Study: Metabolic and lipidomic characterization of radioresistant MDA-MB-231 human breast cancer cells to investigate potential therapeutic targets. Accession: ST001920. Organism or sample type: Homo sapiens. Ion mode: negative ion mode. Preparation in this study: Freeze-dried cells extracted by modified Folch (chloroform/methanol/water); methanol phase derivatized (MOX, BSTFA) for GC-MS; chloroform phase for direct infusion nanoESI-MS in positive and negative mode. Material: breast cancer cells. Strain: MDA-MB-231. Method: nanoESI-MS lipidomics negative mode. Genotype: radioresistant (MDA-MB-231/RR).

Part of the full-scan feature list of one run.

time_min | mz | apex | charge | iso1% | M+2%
0.31 | 834.5 | 3.1e3 | - | - | -
0.32 | 536.5 | 7.4e3 | - | - | -
0.32 | 835.6 | 4.4e3 | - | - | -
0.32 | 630.6 | 4.0e3 | - | - | -
0.32 | 722.6 | 3.9e3 | - | - | -
0.32 | 764.6 | 3.1e3 | - | - | -
0.32 | 862.7 | 2.9e3 | - | - | -
0.32 | 610.7 | 6.1e3 | - | - | -
0.32 | 599.4 | 3.9e3 | - | - | -
0.32 | 588.3 | 3.7e3 | - | - | -
0.32 | 551.7 | 3.1e3 | - | - | -
0.32 | 808.3 | 6.8e3 | - | - | -
0.32 | 748.5 | 6.0e3 | 1 | 41 | -
0.32 | 609.8 | 5.7e3 | - | - | -
0.32 | 759.1 | 4.7e3 | - | - | -
0.32 | 626.2 | 4.4e3 | - | - | -
0.32 | 805.4 | 4.1e3 | - | - | -
0.32 | 744.6 | 3.2e3 | - | - | -
0.32 | 608.6 | 7.5e3 | - | - | -
0.32 | 785.1 | 7.0e3 | - | - | -
0.32 | 557.0 | 5.9e3 | - | - | -
0.32 | 628.3 | 3.4e3 | - | - | -
0.32 | 556.2 | 3.1e3 | - | - | -
0.32 | 536.1 | 7.3e3 | - | - | -
0.32 | 611.9 | 6.4e3 | - | - | -
0.32 | 580.4 | 5.0e3 | - | - | -
0.32 | 805.5 | 4.7e3 | - | - | -
0.32 | 575.9 | 4.3e3 | - | - | -
0.32 | 1086.9 | 3.9e3 | - | - | -
0.32 | 549.2 | 3.7e3 | - | - | -
0.32 | 1041.5 | 3.4e3 | 1 | 89 | -
0.32 | 512.3 | 3.3e3 | - | - | -
0.32 | 820.5 | 3.3e3 | - | - | -
0.33 | 616.0 | 8.0e3 | - | - | -
0.33 | 568.3 | 7.7e3 | - | - | -
0.33 | 887.6 | 6.1e3 | - | - | -
0.33 | 587.9 | 5.3e3 | - | - | -
0.33 | 550.1 | 4.9e3 | - | - | -
0.33 | 1064.6 | 4.9e3 | - | - | -
0.33 | 792.3 | 3.8e3 | - | - | -
0.33 | 774.4 | 3.7e3 | - | - | -
0.33 | 864.6 | 3.7e3 | - | - | -
0.33 | 861.7 | 3.7e3 | 1 | 78 | -
0.33 | 778.6 | 3.0e3 | - | - | -
0.33 | 614.4 | 4.9e3 | - | - | -
0.33 | 639.8 | 4.1e3 | - | - | -
0.33 | 624.1 | 4.0e3 | - | - | -
0.33 | 539.6 | 3.9e3 | - | - | -
0.33 | 540.2 | 3.8e3 | - | - | -
0.33 | 588.8 | 4.9e3 | - | - | -
0.33 | 560.3 | 4.8e3 | - | - | -
0.33 | 833.6 | 4.1e3 | - | - | -
0.33 | 720.5 | 3.0e3 | - | - | -
0.33 | 558.9 | 8.2e3 | - | - | -
0.33 | 1068.7 | 3.8e3 | - | - | -
0.33 | 1012.7 | 3.3e3 | - | - | -
0.33 | 1035.5 | 3.3e3 | 1 | 88 | -
0.33 | 621.8 | 3.0e3 | - | - | -
0.33 | 1012.3 | 3.0e3 | - | - | -
0.33 | 773.4 | 2.9e3 | - | - | -
0.34 | 582.7 | 5.7e3 | - | - | -
0.34 | 887.7 | 5.6e3 | - | - | -
0.34 | 595.7 | 5.5e3 | - | - | -
0.34 | 511.1 | 5.3e3 | - | - | -
0.34 | 791.5 | 4.6e3 | - | - | -
0.34 | 863.5 | 4.5e3 | - | - | -
0.34 | 648.2 | 3.9e3 | - | - | -
0.34 | 817.9 | 3.5e3 | - | - | -
0.34 | 818.5 | 6.6e3 | - | - | -
0.34 | 607.1 | 6.6e3 | - | - | -
0.34 | 614.1 | 5.5e3 | - | - | -
0.34 | 783.5 | 4.4e3 | - | - | -
0.34 | 567.6 | 4.2e3 | - | - | -
0.34 | 593.0 | 3.8e3 | - | - | -
0.34 | 834.4 | 3.6e3 | - | - | -
0.34 | 1039.8 | 3.4e3 | - | - | -
0.34 | 625.9 | 3.2e3 | - | - | -
0.34 | 719.8 | 3.1e3 | - | - | -
0.34 | 818.4 | 6.7e3 | - | - | -
0.34 | 810.3 | 4.1e3 | - | - | -
0.34 | 1059.1 | 3.3e3 | - | - | -
0.34 | 626.1 | 3.8e3 | - | - | -
0.34 | 1085.8 | 3.2e3 | - | - | -
0.34 | 550.3 | 4.5e3 | - | - | -
0.34 | 833.4 | 3.9e3 | - | - | -
0.34 | 549.2 | 3.1e3 | - | - | -
0.35 | 596.4 | 7.7e3 | - | - | -
0.35 | 566.6 | 6.5e3 | - | - | -
0.35 | 618.0 | 4.6e3 | 1 | 51 | -
0.35 | 1067.6 | 4.2e3 | - | - | -
0.35 | 667.2 | 4.2e3 | 1 | 67 | -
0.35 | 805.6 | 4.2e3 | - | - | -
0.35 | 831.9 | 4.0e3 | 1 | 71 | -
0.35 | 540.2 | 3.9e3 | - | - | -
0.35 | 764.5 | 3.8e3 | 1 | 73 | -
0.35 | 776.6 | 3.6e3 | - | - | -
0.35 | 1039.4 | 3.5e3 | - | - | -
0.35 | 861.5 | 3.2e3 | - | - | -
0.35 | 761.2 | 6.3e3 | - | - | -
0.35 | 612.9 | 5.8e3 | - | - | -
0.35 | 749.6 | 4.1e3 | - | - | -
0.35 | 578.0 | 7.1e3 | - | - | -
0.35 | 565.7 | 7.3e3 | - | - | -
0.35 | 538.4 | 5.5e3 | - | - | -
0.35 | 537.8 | 4.9e3 | - | - | -
0.35 | 510.8 | 4.4e3 | - | - | -
0.35 | 581.9 | 4.1e3 | - | - | -
0.35 | 758.8 | 4.0e3 | - | - | -
0.35 | 597.9 | 3.9e3 | - | - | -
0.35 | 510.1 | 3.3e3 | - | - | -
0.35 | 508.9 | 5.5e3 | - | - | -
0.35 | 593.4 | 5.2e3 | - | - | -
0.35 | 617.1 | 4.7e3 | - | - | -
0.35 | 557.0 | 4.6e3 | - | - | -
0.35 | 534.4 | 4.4e3 | - | - | -
0.35 | 722.6 | 4.2e3 | - | - | -
0.35 | 1060.2 | 3.8e3 | - | - | -
0.35 | 721.6 | 3.0e3 | - | - | -
0.35 | 776.3 | 2.9e3 | - | - | -
0.36 | 666.2 | 6.4e3 | - | - | -
0.36 | 552.1 | 4.3e3 | - | - | -
0.36 | 582.9 | 7.7e3 | - | - | -
0.36 | 590.0 | 6.0e3 | - | - | -
0.36 | 587.7 | 5.6e3 | - | - | -
0.36 | 606.4 | 5.3e3 | - | - | -
0.36 | 558.3 | 4.7e3 | - | - | -
0.36 | 632.9 | 4.5e3 | - | - | -
0.36 | 599.1 | 4.2e3 | - | - | -
0.36 | 790.0 | 4.1e3 | - | - | -
0.36 | 591.6 | 3.9e3 | - | - | -
0.36 | 616.5 | 3.9e3 | - | - | -
0.36 | 1059.6 | 3.3e3 | - | - | -
0.36 | 837.5 | 3.2e3 | - | - | -
0.36 | 1055.9 | 3.0e3 | 1 | 65 | -
0.36 | 562.3 | 8.1e3 | - | - | -
0.36 | 600.0 | 5.4e3 | 1 | 57 | -
0.36 | 598.3 | 4.2e3 | - | - | -
0.36 | 1038.4 | 3.9e3 | - | - | -
0.36 | 577.3 | 3.8e3 | - | - | -
0.36 | 628.2 | 3.6e3 | - | - | -
0.36 | 604.9 | 3.4e3 | - | - | -
0.36 | 510.2 | 3.3e3 | - | - | -
0.36 | 1065.0 | 3.0e3 | - | - | -
0.36 | 761.7 | 5.7e3 | - | - | -
0.36 | 560.0 | 5.0e3 | - | - | -
0.36 | 784.0 | 4.6e3 | - | - | -
0.36 | 748.3 | 3.3e3 | - | - | -
0.36 | 556.3 | 3.2e3 | - | - | -
0.36 | 561.2 | 7.9e3 | - | - | -
0.36 | 584.1 | 7.1e3 | - | - | -
0.36 | 835.6 | 4.7e3 | 1 | 63 | -
0.36 | 626.5 | 3.8e3 | - | - | -
0.36 | 883.5 | 3.8e3 | - | - | -
0.36 | 549.7 | 3.7e3 | - | - | -
0.36 | 783.4 | 3.2e3 | - | - | -
0.36 | 533.1 | 3.2e3 | - | - | -
0.36 | 1031.9 | 2.9e3 | - | - | -
0.37 | 578.4 | 5.4e3 | - | - | -
0.37 | 539.3 | 5.3e3 | - | - | -
0.37 | 750.6 | 4.8e3 | - | - | -
0.37 | 1070.9 | 3.8e3 | - | - | -
0.37 | 618.1 | 3.7e3 | - | - | -
0.37 | 1032.4 | 3.6e3 | - | - | -
0.37 | 750.8 | 3.6e3 | - | - | -
0.37 | 768.7 | 3.0e3 | - | - | -
0.37 | 635.8 | 3.0e3 | - | - | -
0.37 | 1068.6 | 4.0e3 | - | - | -
0.37 | 642.2 | 3.5e3 | - | - | -
0.37 | 551.3 | 3.9e3 | - | - | -
0.37 | 1063.5 | 3.4e3 | - | - | -
0.37 | 600.5 | 3.1e3 | - | - | -
0.38 | 747.6 | 7.4e3 | - | - | -
0.38 | 809.8 | 4.8e3 | - | - | -
0.38 | 630.5 | 4.1e3 | - | - | -
0.38 | 1088.9 | 3.2e3 | - | - | -
0.38 | 512.2 | 3.1e3 | - | - | -
0.38 | 578.2 | 8.1e3 | - | - | -
0.38 | 807.5 | 7.8e3 | - | - | -
0.38 | 748.7 | 5.7e3 | - | - | -
0.38 | 818.4 | 4.7e3 | - | - | -
0.38 | 559.6 | 4.7e3 | - | - | -
0.38 | 806.4 | 4.4e3 | - | - | -
0.38 | 774.5 | 3.4e3 | - | - | -
0.38 | 622.2 | 3.1e3 | - | - | -
0.38 | 1037.4 | 3.1e3 | 1 | 101 | -
0.38 | 613.9 | 5.7e3 | - | - | -
0.38 | 1066.3 | 4.9e3 | - | - | -
0.38 | 784.1 | 4.5e3 | - | - | -
0.38 | 617.3 | 3.7e3 | - | - | -
0.38 | 638.9 | 2.9e3 | - | - | -
0.38 | 790.5 | 5.4e3 | - | - | -
0.38 | 719.6 | 5.2e3 | - | - | -
0.38 | 835.4 | 4.7e3 | - | - | -
0.38 | 834.5 | 4.1e3 | - | - | -
0.38 | 509.7 | 3.0e3 | - | - | -
0.38 | 887.6 | 6.0e3 | - | - | -
0.38 | 718.2 | 4.4e3 | - | - | -
0.38 | 819.4 | 4.2e3 | - | - | -
0.38 | 591.2 | 4.0e3 | - | - | -
0.38 | 631.7 | 3.0e3 | - | - | -
0.38 | 638.3 | 2.9e3 | - | - | -
0.39 | 539.3 | 5.2e3 | - | - | -
0.39 | 591.7 | 5.0e3 | - | - | -
0.39 | 558.5 | 5.0e3 | - | - | -
0.39 | 540.1 | 4.0e3 | - | - | -
0.39 | 861.6 | 3.7e3 | 1 | 51 | -
0.39 | 1065.4 | 3.6e3 | - | - | -
0.39 | 1059.6 | 2.9e3 | - | - | -
0.39 | 596.3 | 7.6e3 | - | - | -
0.39 | 560.7 | 6.0e3 | - | - | -
0.39 | 606.8 | 5.8e3 | - | - | -
0.39 | 758.2 | 5.1e3 | - | - | -
0.39 | 589.2 | 3.9e3 | - | - | -
0.39 | 819.6 | 3.6e3 | - | - | -
0.39 | 1041.5 | 3.4e3 | - | - | -
0.39 | 598.9 | 2.9e3 | - | - | -
0.39 | 886.5 | 6.8e3 | - | - | -
0.39 | 612.9 | 6.1e3 | - | - | -
0.39 | 762.6 | 5.2e3 | - | - | -
0.39 | 607.7 | 4.6e3 | - | - | -
0.39 | 567.8 | 4.4e3 | - | - | -
0.39 | 719.6 | 4.1e3 | - | - | -
0.39 | 624.0 | 3.4e3 | - | - | -
0.39 | 1090.3 | 3.3e3 | - | - | -
0.39 | 792.5 | 3.0e3 | - | - | -
0.39 | 579.3 | 4.6e3 | - | - | -
0.39 | 576.1 | 4.5e3 | - | - | -
0.39 | 833.3 | 4.3e3 | - | - | -
0.39 | 844.5 | 3.5e3 | - | - | -
0.39 | 832.4 | 3.5e3 | - | - | -
0.39 | 773.6 | 3.3e3 | - | - | -
0.39 | 811.2 | 3.2e3 | - | - | -
0.39 | 618.3 | 3.0e3 | - | - | -
0.39 | 1060.7 | 3.0e3 | - | - | -
0.39 | 539.1 | 6.4e3 | - | - | -
0.39 | 576.1 | 5.1e3 | - | - | -
0.39 | 759.3 | 4.7e3 | - | - | -
0.39 | 836.5 | 4.0e3 | - | - | -
0.39 | 626.2 | 3.8e3 | - | - | -
0.39 | 1062.6 | 3.7e3 | - | - | -
0.39 | 1084.2 | 3.6e3 | - | - | -
0.39 | 551.4 | 3.5e3 | - | - | -
0.39 | 1064.0 | 3.4e3 | - | - | -
0.39 | 883.8 | 3.1e3 | - | - | -
0.40 | 612.0 | 7.3e3 | - | - | -
0.40 | 640.0 | 4.7e3 | - | - | -
0.40 | 863.6 | 4.5e3 | 1 | 59 | -
0.40 | 597.8 | 4.0e3 | - | - | -
0.40 | 667.2 | 3.8e3 | 1 | 59 | -
0.40 | 776.6 | 3.5e3 | - | - | -
0.40 | 628.2 | 3.5e3 | - | - | -
0.40 | 605.8 | 3.3e3 | - | - | -
0.40 | 569.1 | 3.2e3 | - | - | -
0.40 | 577.8 | 6.6e3 | - | - | -
0.40 | 1040.9 | 3.4e3 | - | - | -
0.40 | 608.8 | 7.7e3 | - | - | -
0.40 | 760.8 | 7.1e3 | - | - | -
0.40 | 567.1 | 6.5e3 | - | - | -
0.40 | 560.2 | 4.7e3 | - | - | -
0.40 | 721.5 | 3.6e3 | - | - | -
0.40 | 590.6 | 3.3e3 | - | - | -
0.40 | 580.4 | 5.1e3 | - | - | -
0.40 | 1040.6 | 4.6e3 | - | - | -
0.40 | 552.3 | 4.4e3 | - | - | -
0.40 | 1067.4 | 4.3e3 | - | - | -
0.40 | 637.0 | 3.2e3 | - | - | -
0.40 | 1095.8 | 3.1e3 | - | - | -
0.40 | 883.6 | 3.1e3 | - | - | -
0.41 | 566.4 | 7.9e3 | - | - | -
0.41 | 748.7 | 6.0e3 | - | - | -
0.41 | 818.5 | 5.9e3 | - | - | -
0.41 | 559.8 | 4.7e3 | - | - | -
0.41 | 640.1 | 4.0e3 | - | - | -
0.41 | 627.0 | 3.4e3 | - | - | -
0.41 | 641.3 | 3.1e3 | - | - | -
0.41 | 561.9 | 8.1e3 | - | - | -
0.41 | 593.7 | 6.5e3 | - | - | -
0.41 | 590.2 | 6.2e3 | - | - | -
0.41 | 758.3 | 5.2e3 | - | - | -
0.41 | 887.7 | 5.0e3 | - | - | -
0.41 | 551.1 | 4.8e3 | - | - | -
0.41 | 748.3 | 4.4e3 | - | - | -
0.41 | 534.1 | 3.9e3 | - | - | -
0.41 | 883.4 | 3.3e3 | - | - | -
0.41 | 610.7 | 7.5e3 | - | - | -
0.41 | 634.3 | 3.9e3 | - | - | -
0.41 | 642.1 | 3.8e3 | - | - | -
0.41 | 533.9 | 3.4e3 | - | - | -
0.41 | 1063.1 | 3.3e3 | 1 | 89 | -
0.41 | 600.5 | 3.0e3 | - | - | -
0.41 | 614.1 | 5.3e3 | - | - | -
0.41 | 615.3 | 5.2e3 | - | - | -
0.41 | 600.1 | 5.1e3 | - | - | -
0.41 | 576.2 | 4.7e3 | - | - | -
0.41 | 719.6 | 4.2e3 | - | - | -
0.41 | 719.4 | 3.3e3 | - | - | -
0.41 | 1084.6 | 3.3e3 | - | - | -
0.41 | 1088.4 | 3.2e3 | 1 | 77 | -
0.41 | 508.5 | 3.0e3 | - | - | -
0.41 | 559.0 | 7.6e3 | - | - | -
0.41 | 592.2 | 5.9e3 | - | - | -
0.41 | 580.1 | 5.7e3 | - | - | -
0.41 | 832.0 | 3.4e3 | - | - | -
0.41 | 549.0 | 3.3e3 | - | - | -
0.41 | 1043.8 | 3.2e3 | 1 | 69 | -
0.41 | 556.3 | 3.2e3 | - | - | -
0.41 | 836.7 | 3.1e3 | 1 | 80 | -
0.42 | 635.1 | 4.1e3 | 1 | 54 | -
0.42 | 774.7 | 3.3e3 | - | - | -
0.42 | 744.6 | 3.3e3 | 1 | 55 | -
0.42 | 1039.8 | 3.2e3 | - | - | -
0.42 | 804.5 | 3.0e3 | - | - | -
0.42 | 511.6 | 3.0e3 | - | - | -
0.42 | 588.1 | 6.4e3 | - | - | -
0.42 | 666.2 | 5.7e3 | - | - | -
0.42 | 806.7 | 5.3e3 | - | - | -
0.42 | 509.2 | 5.3e3 | - | - | -
0.42 | 579.0 | 4.8e3 | - | - | -
0.42 | 581.1 | 3.6e3 | - | - | -
0.42 | 579.8 | 4.4e3 | - | - | -
0.42 | 511.0 | 4.3e3 | - | - | -
0.42 | 631.0 | 3.8e3 | - | - | -
0.42 | 591.7 | 3.5e3 | - | - | -
0.42 | 641.8 | 3.1e3 | - | - | -
0.42 | 605.0 | 3.1e3 | - | - | -
0.42 | 599.6 | 3.7e3 | - | - | -
0.42 | 1087.7 | 3.3e3 | 1 | 94 | -
0.42 | 1036.6 | 3.2e3 | - | - | -
0.42 | 1063.4 | 3.2e3 | - | - | -
0.42 | 809.1 | 5.0e3 | - | - | -
0.42 | 759.2 | 4.7e3 | - | - | -
0.42 | 721.6 | 3.7e3 | - | - | -
0.42 | 810.5 | 3.6e3 | - | - | -
0.42 | 774.4 | 3.3e3 | - | - | -
0.42 | 1012.9 | 3.0e3 | - | - | -
0.43 | 818.4 | 6.3e3 | - | - | -
0.43 | 863.6 | 4.2e3 | - | - | -
0.43 | 534.3 | 4.0e3 | - | - | -
0.43 | 1030.5 | 3.8e3 | - | - | -
0.43 | 510.3 | 3.1e3 | - | - | -
0.43 | 623.3 | 3.0e3 | - | - | -
0.43 | 539.0 | 5.7e3 | - | - | -
0.43 | 775.6 | 4.0e3 | - | - | -
0.43 | 1038.4 | 3.9e3 | - | - | -
0.43 | 861.5 | 3.3e3 | - | - | -
0.43 | 693.5 | 2.9e3 | - | - | -
0.43 | 784.2 | 5.0e3 | - | - | -
0.43 | 557.3 | 4.5e3 | - | - | -
0.43 | 632.1 | 4.4e3 | - | - | -
0.43 | 540.1 | 3.8e3 | - | - | -
0.43 | 534.6 | 7.4e3 | - | - | -
0.43 | 536.2 | 7.4e3 | - | - | -
0.43 | 837.6 | 4.3e3 | - | - | -
0.43 | 539.4 | 4.2e3 | - | - | -
0.43 | 667.2 | 4.2e3 | - | - | -
0.43 | 759.0 | 4.1e3 | - | - | -
0.43 | 775.4 | 4.0e3 | - | - | -
0.43 | 1062.6 | 4.0e3 | - | - | -
0.43 | 745.6 | 3.4e3 | - | - | -
0.43 | 776.4 | 3.3e3 | 1 | 78 | -
0.44 | 596.1 | 8.0e3 | - | - | -
0.44 | 578.3 | 6.4e3 | 1 | 46 | -
0.44 | 606.8 | 5.5e3 | - | - | -
0.44 | 598.0 | 4.0e3 | - | - | -
0.44 | 618.1 | 4.0e3 | - | - | -
0.44 | 614.6 | 3.9e3 | - | - | -
0.44 | 639.9 | 3.9e3 | - | - | -
0.44 | 806.1 | 3.8e3 | - | - | -
0.44 | 540.4 | 3.7e3 | - | - | -
0.44 | 582.3 | 6.7e3 | - | - | -
0.44 | 583.2 | 5.8e3 | - | - | -
0.44 | 557.0 | 4.8e3 | - | - | -
0.44 | 1053.1 | 3.5e3 | - | - | -
0.44 | 1060.9 | 3.3e3 | - | - | -
0.44 | 757.4 | 2.9e3 | - | - | -
0.44 | 594.9 | 5.2e3 | - | - | -
0.44 | 609.5 | 5.1e3 | - | - | -
0.44 | 597.5 | 4.4e3 | - | - | -
0.44 | 556.5 | 4.2e3 | - | - | -
0.44 | 766.4 | 3.3e3 | - | - | -
0.44 | 617.0 | 4.7e3 | - | - | -
0.44 | 819.5 | 4.5e3 | 1 | 74 | -
0.44 | 1067.0 | 3.9e3 | - | - | -
0.44 | 642.3 | 3.5e3 | - | - | -
0.44 | 550.9 | 3.4e3 | - | - | -
0.44 | 533.7 | 3.4e3 | - | - | -
0.44 | 568.1 | 7.6e3 | 1 | 48 | -
0.44 | 718.6 | 7.4e3 | - | - | -
0.44 | 581.1 | 4.5e3 | - | - | -
0.44 | 831.7 | 4.2e3 | - | - | -
0.44 | 601.0 | 3.6e3 | - | - | -
0.44 | 1060.1 | 3.0e3 | - | - | -
0.44 | 792.4 | 2.9e3 | - | - | -
0.45 | 616.9 | 5.1e3 | - | - | -
0.45 | 617.3 | 4.7e3 | - | - | -
0.45 | 1067.6 | 4.1e3 | - | - | -
0.45 | 1063.7 | 3.9e3 | - | - | -
0.45 | 864.6 | 3.5e3 | 1 | 81 | -
0.45 | 1013.5 | 3.5e3 | - | - | -
0.45 | 569.1 | 3.1e3 | - | - | -
